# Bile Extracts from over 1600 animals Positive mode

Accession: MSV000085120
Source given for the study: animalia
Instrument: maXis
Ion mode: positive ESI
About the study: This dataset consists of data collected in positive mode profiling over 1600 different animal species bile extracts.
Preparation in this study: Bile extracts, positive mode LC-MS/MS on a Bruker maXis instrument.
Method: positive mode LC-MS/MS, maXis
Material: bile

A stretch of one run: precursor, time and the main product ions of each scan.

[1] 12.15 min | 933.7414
158.963 : 23 | 226.952 : 57 | 294.946 : 8 | 383.236 : 16 | 658.615 : 12 | 666.486 : 8 | 677.477 : 10 | 678.509 : 8 | 725.559 : 7 | 915.727 : 7 | 930.749 : 11 | 931.699 : 20 | 931.750 : 21 | 933.736 : 100

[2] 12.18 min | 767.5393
120.966 : 16 | 161.134 : 6 | 164.009 : 14 | 203.179 : 14 | 226.953 : 12 | 265.246 : 6 | 330.279 : 9 | 339.287 : 45 | 340.285 : 15 | 395.277 : 6 | 623.492 : 7 | 625.517 : 100 | 626.521 : 41 | 627.517 : 8

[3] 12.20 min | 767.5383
121.100 : 7 | 135.118 : 8 | 158.963 : 8 | 164.009 : 23 | 203.177 : 14 | 226.951 : 27 | 265.253 : 8 | 330.276 : 8 | 339.286 : 43 | 340.284 : 10 | 623.514 : 7 | 625.516 : 100 | 626.520 : 45 | 627.522 : 11

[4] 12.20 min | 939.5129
158.967 : 7 | 226.922 : 9 | 226.951 : 21 | 283.016 : 9 | 286.988 : 100 | 305.001 : 10 | 336.925 : 11 | 362.927 : 14 | 430.902 : 7 | 675.514 : 16 | 681.513 : 10 | 682.519 : 7 | 810.508 : 11 | 939.522 : 54

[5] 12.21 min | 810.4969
146.980 : 15 | 164.012 : 11 | 167.979 : 19 | 184.073 : 61 | 200.950 : 18 | 226.951 : 21 | 336.931 : 11 | 349.208 : 9 | 459.183 : 14 | 459.232 : 12 | 461.204 : 13 | 673.522 : 11 | 808.584 : 9 | 810.499 : 100

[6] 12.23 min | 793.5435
146.982 : 25 | 158.965 : 22 | 200.954 : 24 | 226.950 : 61 | 455.214 : 81 | 456.222 : 30 | 457.227 : 82 | 542.489 : 79 | 543.488 : 33 | 666.484 : 100 | 667.483 : 32 | 725.559 : 68 | 726.562 : 33 | 791.485 : 50

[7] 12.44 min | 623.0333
287.942 : 8 | 289.943 : 10 | 331.954 : 12 | 351.960 : 12 | 393.967 : 27 | 413.974 : 22 | 415.967 : 15 | 455.989 : 19 | 475.994 : 19 | 477.989 : 37 | 540.005 : 100 | 541.008 : 12 | 558.017 : 36 | 623.031 : 93

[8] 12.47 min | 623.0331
331.946 : 11 | 351.960 : 13 | 373.963 : 7 | 393.971 : 22 | 413.973 : 15 | 415.972 : 17 | 455.989 : 17 | 475.991 : 22 | 477.989 : 43 | 539.924 : 11 | 540.005 : 100 | 541.014 : 13 | 558.018 : 36 | 623.032 : 87

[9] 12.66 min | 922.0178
135.001 : 8 | 140.061 : 5 | 301.135 : 10 | 580.252 : 5 | 922.015 : 100

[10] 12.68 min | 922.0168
312.983 : 6 | 461.906 : 6 | 474.956 : 5 | 789.991 : 9 | 806.823 : 5 | 922.025 : 100

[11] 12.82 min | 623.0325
331.954 : 16 | 351.961 : 10 | 353.953 : 7 | 393.970 : 22 | 413.979 : 16 | 415.969 : 19 | 455.988 : 24 | 457.987 : 7 | 475.995 : 23 | 477.987 : 40 | 540.005 : 100 | 541.005 : 9 | 558.017 : 31 | 623.031 : 90

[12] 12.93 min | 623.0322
289.942 : 7 | 331.953 : 14 | 351.960 : 8 | 393.970 : 18 | 413.974 : 14 | 415.972 : 14 | 455.989 : 19 | 457.984 : 8 | 475.992 : 23 | 477.989 : 35 | 540.007 : 100 | 541.007 : 10 | 558.016 : 31 | 623.032 : 89

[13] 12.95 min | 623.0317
289.941 : 8 | 331.954 : 12 | 351.959 : 10 | 393.972 : 27 | 413.978 : 13 | 415.972 : 18 | 455.985 : 21 | 457.988 : 9 | 475.992 : 22 | 477.989 : 40 | 540.005 : 100 | 541.013 : 10 | 558.016 : 34 | 623.033 : 84

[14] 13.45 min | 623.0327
289.944 : 9 | 331.954 : 12 | 351.960 : 11 | 393.971 : 22 | 413.977 : 15 | 415.971 : 18 | 455.988 : 22 | 457.979 : 8 | 475.993 : 23 | 477.987 : 40 | 540.006 : 100 | 541.007 : 13 | 558.014 : 31 | 623.032 : 94

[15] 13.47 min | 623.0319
289.941 : 9 | 331.952 : 16 | 351.961 : 10 | 393.969 : 25 | 413.977 : 16 | 415.973 : 16 | 455.986 : 20 | 457.983 : 7 | 475.994 : 23 | 477.991 : 41 | 540.007 : 100 | 541.009 : 11 | 558.019 : 32 | 623.032 : 87

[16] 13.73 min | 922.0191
353.234 : 4 | 557.893 : 3 | 789.967 : 6 | 791.010 : 4 | 922.018 : 100

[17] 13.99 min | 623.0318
289.941 : 7 | 331.952 : 13 | 351.962 : 10 | 353.954 : 7 | 393.970 : 27 | 413.976 : 15 | 415.972 : 19 | 455.987 : 21 | 475.994 : 23 | 477.988 : 39 | 540.005 : 100 | 541.009 : 12 | 558.018 : 35 | 623.032 : 90

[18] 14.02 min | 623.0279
289.943 : 6 | 331.952 : 14 | 351.956 : 9 | 393.969 : 24 | 413.973 : 12 | 415.967 : 13 | 455.982 : 23 | 457.980 : 7 | 475.989 : 23 | 477.984 : 40 | 540.002 : 100 | 541.005 : 14 | 558.013 : 33 | 623.026 : 83
